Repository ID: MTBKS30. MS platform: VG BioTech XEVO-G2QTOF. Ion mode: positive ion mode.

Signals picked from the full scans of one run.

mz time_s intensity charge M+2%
349.179 709 5.6e2 - -
367.185 709 5.2e2 - -
637.409 709 7.2e2 1 -
289.139 710 7.8e2 - -
335.197 710 6.7e2 1 -
242.284 710 3.7e2 - -
236.145 710 4.8e2 - -
236.141 710 4.6e2 - -
363.159 710 4.7e2 - -
236.962 711 3.8e2 - -
365.168 711 3.9e2 - -
637.404 711 5.8e2 - -
182.187 711 3.7e2 - -
234.967 711 3.5e2 - -
721.488 711 4.1e2 - -
234.962 712 4.3e2 - -
207.159 712 4.2e2 - -
637.417 712 4.2e2 - -
254.150 712 3.6e2 - -
254.154 713 4.5e2 - -
182.190 713 3.8e2 - -
365.170 713 3.5e2 - -
289.142 714 7.4e2 - -
130.159 714 7.1e2 - -
340.353 714 4.1e2 - -
236.961 714 3.8e2 - -
228.195 714 4.4e2 - -
234.964 715 4.0e2 - -
321.316 715 3.9e2 - -
340.349 715 4.7e2 - -
354.411 715 5.2e2 - -
354.405 715 5.9e2 1 -
207.162 715 4.0e2 - -
349.177 715 5.4e2 1 -
153.138 715 7.5e2 1 -
171.147 715 5.2e2 - -
367.193 716 4.4e2 - -
365.171 718 4.7e2 - -
236.142 718 4.6e2 - -
882.595 718 4.2e2 - -
925.626 718 4.3e2 1 -
234.961 718 4.2e2 - -
351.193 719 4.0e2 - -
749.520 719 8.3e2 - -
335.201 719 4.4e2 - -
881.604 719 7.5e2 1 -
335.198 719 4.2e2 1 -
182.189 719 3.5e2 - -
104.108 719 4.4e2 - -
705.509 719 4.0e2 - -
254.156 719 4.2e2 - -
236.964 719 4.1e2 - -
354.409 719 6.1e2 - -
207.154 719 3.8e2 - -
749.525 720 1.0e3 - -
236.144 720 5.4e2 - -
838.560 720 3.5e2 - -
684.562 720 3.6e2 - -
881.591 720 9.2e2 - -
242.285 720 3.8e2 - -
925.628 721 4.9e2 1 -
684.569 721 5.9e2 - -
349.177 721 5.4e2 - -
794.552 721 5.1e2 - -
750.507 721 4.2e2 - -
284.331 721 4.1e2 - -
706.493 721 4.3e2 - -
838.579 722 6.0e2 - -
573.418 722 4.0e2 - -
335.197 722 5.1e2 - -
705.503 722 9.4e2 - -
794.543 722 4.8e2 - -
640.525 722 3.9e2 - -
367.190 722 3.9e2 - -
552.484 722 3.6e2 - -
750.525 722 4.7e2 1 -
236.961 722 4.1e2 - -
728.584 722 3.9e2 1 -
794.567 722 3.8e2 - -
617.447 722 8.3e2 - -
335.202 722 4.3e2 - -
207.159 723 4.0e2 - -
706.498 723 4.3e2 - -
182.188 723 3.5e2 - -
354.413 723 4.7e2 - -
529.385 723 3.8e2 - -
234.964 723 3.8e2 - -
367.182 723 3.5e2 - -
617.440 724 7.7e2 - -
573.412 724 6.4e2 1 25
207.158 724 3.9e2 - -
351.190 724 3.7e2 - -
485.361 724 4.7e2 - -
234.960 724 3.7e2 - -
124.087 724 6.4e2 - -
573.417 724 6.3e2 - -
750.521 724 4.2e2 1 -
661.473 724 8.7e2 - -
838.574 725 3.8e2 - -
794.544 725 3.6e2 - -
617.449 725 7.0e2 - -
573.405 725 3.9e2 1 -
254.158 725 4.6e2 - -
640.541 725 4.8e2 - -
234.964 725 5.0e2 - -
171.151 725 3.8e2 - -
573.423 725 4.5e2 - -
838.587 725 4.3e2 - -
335.195 725 4.2e2 - -
750.528 725 4.0e2 - -
618.451 726 3.6e2 - -
617.440 726 6.6e2 - -
254.154 726 5.3e2 - -
365.172 726 4.1e2 - -
351.196 726 4.3e2 1 -
749.517 727 7.0e2 - -
236.140 727 3.7e2 - -
749.532 727 4.3e2 1 -
367.192 727 3.5e2 - -
354.404 727 3.8e2 - -
706.493 727 3.6e2 - -
427.374 727 8.7e2 - -
338.341 727 4.5e2 - -
171.149 728 7.0e2 - -
617.441 728 4.4e2 - -
441.335 728 3.5e2 - -
354.411 728 5.8e2 - -
234.960 728 3.5e2 - -
236.144 728 6.0e2 - -
234.963 728 5.3e2 - -
367.190 729 4.1e2 - -
466.338 729 4.9e2 - -
427.381 729 7.2e2 - -
254.157 729 3.7e2 - -
472.434 729 3.5e2 - -
351.198 729 5.0e2 - -
349.175 729 5.1e2 - -
251.187 730 3.4e2 - -
207.159 730 3.9e2 - -
427.377 730 6.7e2 1 -
335.199 730 4.5e2 - -
254.154 730 4.3e2 - -
234.966 730 4.0e2 - -
153.140 730 4.4e2 - -
104.106 731 4.6e2 - -
367.187 731 3.5e2 - -
338.338 731 3.6e2 - -
111.091 731 3.7e2 - -
335.199 731 4.9e2 - -
466.328 731 3.5e2 - -
234.962 732 4.9e2 - -
242.285 732 3.6e2 - -
254.155 732 4.3e2 - -
354.408 732 6.8e2 - -
289.140 732 7.4e2 - -
236.142 732 6.1e2 - -
335.197 732 3.7e2 1 -
466.333 733 3.5e2 - -
349.175 733 5.2e2 - -
365.179 733 3.8e2 - -
363.154 734 3.9e2 - -
349.181 734 5.1e2 - -
182.190 734 4.0e2 - -
351.195 734 4.8e2 - -
354.416 734 3.9e2 - -
289.144 735 7.4e2 - -
349.177 735 6.6e2 - -
367.191 735 3.6e2 - -
289.140 735 6.4e2 - -
236.144 736 5.2e2 - -
335.206 736 4.1e2 - -
354.416 736 3.6e2 - -
367.189 737 5.0e2 - -
367.183 737 4.3e2 - -
351.194 737 5.0e2 - -
234.964 737 5.9e2 - -
171.149 737 5.7e2 - -
242.285 737 4.3e2 - -
254.153 737 4.0e2 - -
335.198 738 6.0e2 - -
349.178 738 6.2e2 - -
354.410 738 7.0e2 - -
289.145 738 7.3e2 - -
365.173 739 4.1e2 - -
353.208 739 4.0e2 - -
351.188 739 3.6e2 - -
289.140 739 7.5e2 - -
254.154 739 6.3e2 - -
353.213 739 3.5e2 - -
124.090 740 4.0e2 - -
171.148 740 5.3e2 - -
354.411 740 5.2e2 - -
349.184 740 4.7e2 - -
367.190 740 3.7e2 - -
207.158 741 3.5e2 - -
335.197 741 4.1e2 - -
351.192 741 4.4e2 - -
354.405 741 4.0e2 - -
254.158 741 4.0e2 - -
236.963 742 6.7e2 - -
365.170 742 3.4e2 - -
335.199 742 4.2e2 - -
242.283 743 3.7e2 - -
236.145 743 6.8e2 - -
234.964 743 6.9e2 - -
234.961 744 4.6e2 - -
251.186 744 3.7e2 - -
354.411 744 5.8e2 - -
335.198 744 5.3e2 - -
234.964 744 4.9e2 - -
365.168 744 3.7e2 - -
207.160 744 3.5e2 - -
351.194 745 4.7e2 - -
171.149 745 6.0e2 - -
234.964 745 6.6e2 - -
335.202 745 4.2e2 - -
254.158 746 4.7e2 - -
354.406 746 3.7e2 - -
365.164 746 4.0e2 - -
234.959 746 4.8e2 - -
242.283 746 3.8e2 - -
289.138 746 5.6e2 - -
124.083 746 4.3e2 - -
335.198 747 4.6e2 - -
236.962 747 6.5e2 - -
349.182 747 5.7e2 - -
365.170 747 3.9e2 - -
349.176 748 4.5e2 - -
537.163 749 4.2e2 - -
245.117 750 9.3e2 - -
171.149 750 5.8e2 - -
335.190 750 4.3e2 - -
207.159 750 3.4e2 - -
536.164 750 6.9e2 1 -
349.177 750 5.4e2 - -
559.094 750 4.7e2 - -
354.410 750 5.8e2 - -
335.195 751 5.4e2 - -
351.198 751 3.6e2 - -
236.963 751 6.2e2 - -
558.095 751 5.3e2 - -
365.175 751 3.6e2 - -
236.140 752 4.4e2 - -
351.189 752 3.5e2 - -
289.142 753 6.6e2 - -
254.158 753 4.2e2 - -
349.179 753 4.6e2 - -
351.196 753 3.5e2 - -
557.106 753 5.8e2 - -
335.202 753 6.1e2 - -
234.962 754 7.1e2 - -
351.191 754 3.5e2 - -
289.143 754 6.0e2 - -
349.178 754 4.7e2 - -
207.158 755 3.4e2 - -
236.966 755 4.2e2 - -
349.173 755 4.1e2 - -
289.140 756 5.9e2 - -
354.413 756 3.6e2 - -
182.190 756 4.9e2 - -
130.159 756 1.0e3 - -
335.198 756 4.2e2 - -
103.131 756 3.8e2 - -
236.141 756 5.3e2 - -
349.179 757 4.7e2 1 -
289.146 757 7.7e2 - -
335.205 757 3.7e2 - -
234.962 757 4.4e2 - -
367.191 758 3.9e2 - -
236.145 758 7.6e2 - -
254.155 758 6.8e2 1 -
289.143 758 6.3e2 - -
351.197 759 3.8e2 - -
234.963 759 5.4e2 - -
335.199 760 4.1e2 - -
103.130 760 3.6e2 - -
104.107 761 8.9e2 - -
130.157 761 3.8e2 - -
254.152 761 5.5e2 - -
335.197 761 4.5e2 - -
236.144 761 5.5e2 - -
234.967 761 4.3e2 - -
349.175 762 4.2e2 - -
365.169 762 3.5e2 - -
236.963 763 5.3e2 - -
111.092 763 6.6e2 - -
349.185 764 4.7e2 - -
234.969 764 4.0e2 - -
351.189 764 4.0e2 - -
367.191 764 4.2e2 - -
351.194 765 4.2e2 - -
104.108 765 5.0e2 - -
207.157 765 3.9e2 - -
335.197 765 4.5e2 - -
289.142 765 6.5e2 - -
171.150 765 5.1e2 - -
124.087 766 6.4e2 - -
284.912 766 1.0e3 - -
260.976 766 3.6e2 - -
392.041 766 8.9e2 - -
543.130 766 4.5e2 - -
179.992 766 3.8e2 - -
382.930 766 9.5e2 - -
121.064 766 9.0e2 - -
121.067 766 7.3e2 - -
409.185 766 6.6e2 - -
391.041 766 4.6e2 - -
268.949 766 3.8e2 - -
137.964 767 8.7e2 - -
132.137 767 6.5e2 - -
411.100 767 6.2e2 - -
113.108 767 6.1e2 - -
249.046 767 5.2e2 - -
341.905 767 4.9e2 - -
487.195 767 4.9e2 - -
335.074 767 4.8e2 - -
116.070 767 3.9e2 - -
88.075 767 3.8e2 - -
118.086 767 3.8e2 - -
250.133 767 3.6e2 - -
176.011 767 1.0e3 - -
138.054 767 9.6e2 - -
145.048 767 5.2e2 - -
365.157 767 5.0e2 - -
132.139 767 4.4e2 - -
355.105 767 4.3e2 - -
341.900 767 7.9e2 - -
127.039 767 7.7e2 - -
145.051 767 7.7e2 - -
438.042 767 5.6e2 - -
85.028 767 3.5e2 - -
97.029 767 3.5e2 - -
183.962 767 6.5e2 - -
343.926 767 7.3e2 - -
200.025 767 6.2e2 - -
221.537 767 5.6e2 - -
203.564 767 4.9e2 - -
180.539 767 4.9e2 - -
115.966 767 4.9e2 - -
399.047 767 4.3e2 - -
303.901 767 3.6e2 - -
313.903 767 1.0e3 - -
449.108 767 7.2e2 1 -
94.546 767 4.9e2 - -
353.085 767 4.7e2 - -
200.973 767 3.9e2 - -
272.002 767 3.8e2 - -
450.037 767 3.8e2 - -
161.023 767 3.7e2 - -
160.025 767 1.0e3 - -
304.895 767 5.1e2 - -
241.052 767 4.2e2 - -
331.044 767 3.9e2 - -
176.970 767 3.9e2 - -
143.982 767 7.8e2 - -
158.984 767 7.5e2 - -
332.917 767 5.7e2 1 -
113.517 767 5.5e2 - -
236.992 767 4.7e2 - -
182.026 767 3.6e2 - -
144.961 767 3.6e2 - -
201.021 767 3.5e2 - -
110.008 767 7.7e2 - -
284.912 767 7.6e2 - -
153.959 767 7.1e2 - -
147.952 767 4.9e2 - -
73.532 767 4.6e2 - -
152.040 767 4.4e2 - -
226.012 767 4.4e2 - -
282.999 767 4.0e2 - -
182.018 767 3.9e2 - -
154.966 768 1.0e3 - -
125.971 768 6.9e2 - -
221.973 768 5.0e2 - -
100.509 768 4.8e2 - -
265.890 768 4.7e2 - -
196.994 768 4.4e2 - -
102.036 768 3.8e2 - -
99.969 768 9.7e2 - -
109.522 768 8.2e2 - -
92.004 768 7.4e2 - -
231.975 768 7.2e2 - -
125.986 768 6.0e2 - -
334.911 768 5.1e2 - -
263.896 768 4.5e2 - -
200.028 768 4.1e2 - -
176.957 768 4.0e2 - -
117.959 768 7.2e2 - -
98.961 768 6.1e2 - -
180.005 768 5.8e2 - -
169.977 768 5.1e2 - -
258.909 768 4.0e2 - -
290.019 768 4.0e2 - -
295.883 768 3.6e2 - -
91.007 768 9.4e2 - -
144.984 768 5.2e2 - -
165.988 768 5.1e2 - -
176.954 768 5.0e2 - -
153.993 768 4.0e2 - -
127.968 768 3.8e2 - -
